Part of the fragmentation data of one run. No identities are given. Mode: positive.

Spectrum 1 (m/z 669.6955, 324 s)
145.102 / 621
199.104 / 780
203.145 / 634
289.075 / 646
290.152 / 658
301.877 / 719
302.167 / 731
358.133 / 646
429.175 / 670
485.167 / 792
578.245 / 694
593.227 / 658
593.277 / 999
597.344 / 658

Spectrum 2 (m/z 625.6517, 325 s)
155.066 / 835
201.122 / 852
207.058 / 819
210.084 / 901
211.106 / 835
241.156 / 769
244.076 / 917
298.199 / 901
299.159 / 769
401.674 / 819
433.226 / 868
491.719 / 769
531.279 / 999
552.357 / 868

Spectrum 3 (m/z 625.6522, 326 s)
46.073 / 586
109.099 / 999
110.970 / 564
150.099 / 564
163.108 / 912
181.127 / 564
217.098 / 608
249.172 / 630
277.184 / 575
291.118 / 684
297.093 / 597
326.214 / 608
401.136 / 564
554.243 / 597

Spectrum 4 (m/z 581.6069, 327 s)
107.052 / 397
141.011 / 338
158.121 / 411
161.093 / 389
169.100 / 352
252.089 / 999
267.098 / 375
332.149 / 375
337.231 / 352
375.190 / 375
377.653 / 404
395.172 / 345
579.299 / 558
579.389 / 455

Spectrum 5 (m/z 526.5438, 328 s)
127.115 / 629
139.113 / 740
147.125 / 752
181.132 / 642
265.156 / 900
308.120 / 765
325.302 / 703
395.268 / 999
402.237 / 679
421.244 / 888
451.289 / 839
457.253 / 715
508.284 / 654
523.268 / 851

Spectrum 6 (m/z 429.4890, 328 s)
92.081 / 100
157.060 / 128
169.046 / 95
215.135 / 114
224.103 / 102
226.929 / 110
235.087 / 99
265.105 / 999
289.129 / 122
293.149 / 99
333.165 / 106
355.205 / 126
382.975 / 102
427.246 / 104

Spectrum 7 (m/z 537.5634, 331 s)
84.112 / 204
193.094 / 197
215.083 / 186
235.067 / 186
235.135 / 208
249.069 / 186
279.191 / 999
310.161 / 175
415.194 / 179
444.187 / 171
485.684 / 175
507.473 / 204
526.767 / 171
535.345 / 233

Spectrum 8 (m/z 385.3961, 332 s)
105.005 / 562
109.100 / 482
147.072 / 500
157.101 / 946
197.118 / 803
264.132 / 517
267.102 / 517
305.140 / 517
321.238 / 526
333.682 / 544
355.222 / 526
374.720 / 535
383.215 / 999
383.257 / 633

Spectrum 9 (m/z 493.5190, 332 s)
143.081 / 888
147.079 / 935
155.061 / 809
159.066 / 761
180.063 / 777
266.108 / 856
288.940 / 888
339.138 / 793
347.037 / 761
378.176 / 793
387.791 / 824
460.766 / 824
474.228 / 904
491.305 / 999

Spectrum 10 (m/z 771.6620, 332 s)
195.063 / 709
253.153 / 625
295.114 / 541
309.131 / 780
381.142 / 451
381.203 / 999
385.193 / 483
387.249 / 445
395.170 / 554
396.226 / 689
468.191 / 529
471.180 / 425
495.224 / 702
683.396 / 412

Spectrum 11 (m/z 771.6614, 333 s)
221.817 / 585
227.110 / 585
237.103 / 599
273.142 / 599
282.100 / 607
309.139 / 740
313.119 / 592
381.175 / 555
381.203 / 703
382.199 / 555
396.221 / 999
399.162 / 777
467.188 / 747
571.250 / 547

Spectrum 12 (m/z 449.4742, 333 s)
127.030 / 696
143.081 / 505
145.061 / 535
149.089 / 545
179.103 / 505
199.031 / 565
232.973 / 525
279.240 / 575
285.096 / 525
319.187 / 515
373.163 / 999
386.142 / 515
408.223 / 777
447.251 / 767

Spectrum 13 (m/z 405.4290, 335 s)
185.088 / 340
218.134 / 368
239.084 / 333
247.119 / 340
265.119 / 354
307.137 / 333
317.134 / 616
325.180 / 347
325.205 / 326
356.283 / 340
375.275 / 319
386.291 / 425
398.240 / 376
403.248 / 999

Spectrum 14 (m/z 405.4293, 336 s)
109.098 / 504
131.097 / 607
203.111 / 495
272.108 / 542
279.121 / 653
287.156 / 513
293.132 / 999
294.144 / 691
300.130 / 523
316.169 / 486
317.140 / 822
384.674 / 560
388.696 / 513
403.258 / 672

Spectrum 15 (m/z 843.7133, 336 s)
281.099 / 878
299.105 / 558
309.130 / 351
367.132 / 814
395.162 / 999
396.187 / 351
433.253 / 342
481.202 / 680
482.208 / 351
557.215 / 401
567.238 / 450
643.257 / 391
653.276 / 540
739.326 / 432

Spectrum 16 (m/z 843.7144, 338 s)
281.097 / 629
282.103 / 365
309.130 / 592
367.139 / 714
395.166 / 640
433.252 / 389
434.260 / 360
471.186 / 463
481.205 / 999
557.221 / 468
567.242 / 373
643.259 / 407
654.273 / 362
739.320 / 328

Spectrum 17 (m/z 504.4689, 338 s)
101.056 / 67
112.911 / 74
144.059 / 130
159.081 / 122
161.126 / 81
177.090 / 999
178.092 / 226
197.082 / 79
238.995 / 65
317.237 / 69
348.198 / 73
379.212 / 90
424.232 / 69
427.176 / 77

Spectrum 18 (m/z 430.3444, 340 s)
156.037 / 92
173.075 / 81
184.068 / 99
213.074 / 112
217.131 / 101
224.101 / 98
225.072 / 999
226.080 / 85
345.167 / 146
359.423 / 82
361.233 / 216
388.148 / 78
415.247 / 286
416.249 / 218

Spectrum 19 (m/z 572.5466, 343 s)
149.023 / 361
217.089 / 123
235.097 / 365
236.101 / 145
313.150 / 220
321.168 / 472
377.190 / 152
383.112 / 354
401.127 / 155
469.188 / 613
470.189 / 202
487.190 / 243
555.257 / 999
556.264 / 393

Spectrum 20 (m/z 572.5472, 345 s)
149.022 / 303
167.032 / 109
217.086 / 166
235.096 / 474
297.037 / 162
321.169 / 463
322.172 / 129
383.114 / 574
469.184 / 649
470.189 / 187
555.260 / 999
556.262 / 411
557.261 / 102
570.288 / 116

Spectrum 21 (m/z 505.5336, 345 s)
134.059 / 283
207.098 / 207
209.133 / 212
264.158 / 999
265.149 / 351
272.095 / 190
281.136 / 207
357.998 / 224
393.213 / 216
440.173 / 224
447.208 / 246
452.738 / 195
458.288 / 199
503.289 / 305

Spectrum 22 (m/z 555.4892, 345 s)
149.021 / 405
177.087 / 756
187.116 / 391
217.082 / 823
235.095 / 526
239.173 / 506
315.232 / 398
327.167 / 358
331.146 / 607
387.207 / 358
420.188 / 364
458.212 / 371
552.339 / 999
553.346 / 736

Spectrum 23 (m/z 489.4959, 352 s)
134.094 / 494
159.086 / 378
243.081 / 311
248.128 / 711
297.134 / 294
319.051 / 327
322.201 / 999
323.204 / 339
325.219 / 294
360.184 / 300
371.020 / 378
394.140 / 305
401.163 / 383
414.213 / 317

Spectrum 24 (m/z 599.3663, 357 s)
95.053 / 566
139.115 / 699
149.023 / 999
173.140 / 621
193.046 / 977
257.131 / 544
260.106 / 544
344.077 / 566
407.214 / 866
446.172 / 666
578.136 / 732
596.254 / 877
597.112 / 555
597.355 / 721

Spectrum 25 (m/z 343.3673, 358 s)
109.102 / 99
143.188 / 97
145.102 / 117
160.004 / 108
182.977 / 102
204.110 / 106
237.117 / 99
261.152 / 101
325.215 / 999
326.217 / 166
329.099 / 117
340.198 / 143
341.203 / 395
341.268 / 174

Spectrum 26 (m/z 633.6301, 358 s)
229.120 / 275
250.043 / 315
306.168 / 270
320.154 / 325
339.189 / 370
343.170 / 285
363.058 / 285
370.235 / 290
396.075 / 285
435.171 / 310
448.247 / 349
516.321 / 275
544.319 / 999
631.341 / 390

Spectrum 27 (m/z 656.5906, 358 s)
206.054 / 207
267.125 / 314
285.131 / 241
339.192 / 999
340.198 / 358
362.203 / 253
379.209 / 345
397.221 / 500
463.262 / 324
544.222 / 287
545.226 / 237
584.316 / 327
620.343 / 311
621.345 / 305

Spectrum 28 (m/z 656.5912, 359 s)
267.123 / 630
289.136 / 500
339.187 / 999
361.196 / 448
379.199 / 374
379.226 / 516
397.221 / 516
496.785 / 369
507.253 / 556
508.260 / 324
509.253 / 414
544.230 / 329
620.292 / 426
654.851 / 346

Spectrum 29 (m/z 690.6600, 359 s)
109.097 / 290
123.078 / 327
149.093 / 279
165.090 / 264
202.084 / 464
210.107 / 999
211.111 / 390
229.154 / 323
247.063 / 264
247.132 / 256
289.173 / 275
341.169 / 230
342.166 / 401
371.202 / 379

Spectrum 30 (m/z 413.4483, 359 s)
149.096 / 320
171.122 / 337
191.108 / 303
222.093 / 303
236.093 / 325
263.317 / 320
274.178 / 999
275.188 / 445
317.202 / 320
357.160 / 400
373.700 / 308
379.225 / 417
380.216 / 599
411.275 / 542

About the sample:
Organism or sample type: Cyanobacteria
Instrument: maXis
Preparation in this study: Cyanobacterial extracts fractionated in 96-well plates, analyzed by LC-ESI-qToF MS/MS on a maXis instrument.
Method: LC-ESI-qToF MS/MS, maXis
Data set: Cyanobacteria
